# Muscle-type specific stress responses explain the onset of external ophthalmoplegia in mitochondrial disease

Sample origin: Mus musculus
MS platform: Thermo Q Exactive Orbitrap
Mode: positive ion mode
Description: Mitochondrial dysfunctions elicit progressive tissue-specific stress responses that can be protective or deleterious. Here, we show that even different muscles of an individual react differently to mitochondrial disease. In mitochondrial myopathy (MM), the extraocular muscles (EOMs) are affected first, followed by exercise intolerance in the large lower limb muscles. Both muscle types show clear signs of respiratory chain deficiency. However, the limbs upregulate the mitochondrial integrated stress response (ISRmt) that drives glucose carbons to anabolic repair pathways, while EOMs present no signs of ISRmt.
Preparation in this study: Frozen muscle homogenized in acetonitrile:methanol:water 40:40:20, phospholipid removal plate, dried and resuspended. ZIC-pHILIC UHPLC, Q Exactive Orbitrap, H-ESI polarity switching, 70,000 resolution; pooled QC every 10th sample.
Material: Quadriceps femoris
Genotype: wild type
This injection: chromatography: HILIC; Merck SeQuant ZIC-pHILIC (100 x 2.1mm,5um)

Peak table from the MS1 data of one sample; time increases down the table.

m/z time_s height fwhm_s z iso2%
182.118 357 1.3e5 41 - -
137.051 358 2.6e6 13 - -
61.040 358 1.5e6 8 - -
240.109 358 1.2e6 13 - -
137.088 358 8.8e5 12 - -
137.003 358 8.0e5 10 - -
196.984 358 5.3e5 15 - -
72.081 358 4.5e5 19 - -
310.132 358 3.8e5 5 - -
148.097 358 3.5e5 13 - -
286.974 358 3.3e5 15 - -
312.167 358 3.2e5 3 - -
310.176 358 3.0e5 51 - -
267.120 358 2.8e5 5 - -
55.029 358 2.8e5 10 - -
239.103 358 2.7e5 8 - -
158.081 358 2.4e5 6 - -
182.104 359 1.2e6 13 - -
317.048 359 5.8e5 14 - -
291.106 359 4.0e5 8 - -
339.030 359 3.9e5 9 - -
222.036 359 3.3e5 13 - -
213.123 359 2.8e5 19 - -
124.059 359 2.1e5 13 - -
217.107 359 2.1e5 24 - -
67.029 359 2.0e5 40 - -
299.172 359 1.8e5 23 - -
95.024 359 1.6e5 7 - -
130.050 360 7.9e5 8 - -
154.072 360 7.9e5 12 - -
178.072 360 5.6e5 13 - -
161.092 360 5.5e5 10 - -
221.002 360 3.6e5 17 - -
159.021 360 3.4e5 12 - -
201.123 360 3.0e5 13 - -
70.065 360 2.8e5 16 - -
160.062 360 1.8e5 9 - -
117.102 360 1.7e5 37 - -
252.189 360 1.3e5 13 - -
119.035 361 8.9e5 10 - -
190.107 361 8.2e5 13 - -
311.040 361 6.7e5 14 - -
193.144 361 5.8e5 16 - -
222.113 361 5.3e5 57 - -
264.992 361 3.8e5 15 - -
348.974 361 3.5e5 16 - -
146.081 361 3.5e5 10 - -
218.966 361 3.2e5 13 - -
163.133 361 3.1e5 24 - -
265.987 361 2.8e5 7 - -
148.994 361 2.7e5 8 - -
380.044 361 2.4e5 6 - -
210.170 361 2.1e5 9 - -
149.023 361 2.1e5 15 - -
296.063 361 2.0e5 13 - -
203.996 361 1.9e5 16 - -
188.201 361 1.7e5 23 - -
137.053 362 1.3e6 13 - -
228.098 362 1.3e6 9 - -
200.054 362 1.2e6 16 - -
118.050 362 1.0e6 8 - -
160.025 362 6.5e5 15 - -
162.014 362 4.6e5 10 - -
76.039 362 4.0e5 9 - -
364.136 362 4.0e5 7 - -
217.118 362 3.3e5 10 - -
176.005 362 3.1e5 15 - -
220.950 362 1.9e5 17 - -
137.042 364 1.8e6 5 - -
112.051 364 1.2e6 8 - -
107.967 364 1.1e6 9 - -
206.102 364 1.0e6 9 - -
58.065 364 1.0e6 22 - -
85.028 364 1.0e6 15 - -
268.140 364 9.0e5 17 - -
244.005 364 6.0e5 8 - -
197.078 364 3.6e5 7 - -
147.959 364 3.0e5 10 - -
256.097 364 2.7e5 9 - -
225.132 364 2.4e5 13 - -
198.185 364 1.8e5 27 - -
84.081 364 1.7e5 14 - -
177.000 365 3.0e5 17 - -
239.050 365 2.3e5 17 - -
162.112 365 2.2e5 13 - -
75.100 365 1.8e5 66 - -
59.073 366 4.1e5 22 - -
215.125 368 2.5e5 15 - -
147.998 368 1.8e5 17 - -
77.079 368 1.2e5 9 - -
229.143 371 3.6e5 9 - -
204.152 371 2.5e5 13 - -
89.071 371 1.3e5 12 - -
136.022 372 3.9e5 105 - -
61.044 373 2.9e5 12 - -
196.170 373 1.6e5 19 - -
61.052 374 5.3e5 8 - -
83.022 374 2.4e5 13 - -
65.019 374 1.9e5 8 - -
85.028 375 1.5e6 5 - -
